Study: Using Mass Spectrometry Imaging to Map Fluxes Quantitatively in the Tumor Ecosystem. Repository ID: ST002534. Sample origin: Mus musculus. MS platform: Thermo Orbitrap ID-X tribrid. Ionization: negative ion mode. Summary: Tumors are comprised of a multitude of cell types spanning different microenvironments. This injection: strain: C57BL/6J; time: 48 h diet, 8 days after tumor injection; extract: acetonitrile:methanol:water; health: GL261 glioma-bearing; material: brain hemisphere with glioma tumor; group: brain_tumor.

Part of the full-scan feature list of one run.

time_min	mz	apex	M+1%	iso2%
9.65	134.047	5.4e3	-	-
9.65	88.988	3.9e3	-	-
9.65	112.937	3.8e3	-	-
9.65	724.826	2.9e3	-	-
9.65	96.009	2.4e3	-	-
9.65	560.838	2.3e3	-	-
9.65	115.040	1.9e3	-	-
9.69	126.905	1.2e4	-	-
9.69	83.025	7.4e3	-	-
9.69	92.022	7.3e3	-	-
9.69	121.041	3.7e3	-	-
9.69	99.020	3.6e3	-	-
9.69	284.268	2.3e3	-	-
9.69	74.991	2.3e3	-	-
9.69	107.934	1.9e3	-	-
9.69	537.874	1.6e3	-	-
9.72	173.495	5.3e3	-	-
9.72	98.025	4.8e3	-	-
9.72	358.906	1.9e3	-	-
9.75	112.937	1.8e4	-	-
9.75	90.028	4.0e3	-	-
9.75	144.975	3.9e3	-	-
9.75	480.031	3.2e3	-	-
9.75	82.030	1.8e3	-	-
9.75	179.056	1.7e3	-	-
9.78	94.990	8.3e3	-	-
9.78	286.057	6.6e3	-	-
9.78	75.962	4.4e3	-	-
9.78	304.067	4.4e3	-	-
9.78	78.961	3.0e3	-	-
9.78	174.965	2.6e3	-	-
9.78	93.009	2.3e3	-	-
9.78	393.877	1.6e3	-	-
9.82	96.970	7.7e3	-	-
9.82	166.054	6.7e3	-	-
9.82	172.958	3.3e3	-	-
9.82	233.030	2.3e3	-	-
9.82	175.025	1.6e3	-	-
9.82	149.047	1.5e3	-	-
9.85	240.052	8.0e3	-	-
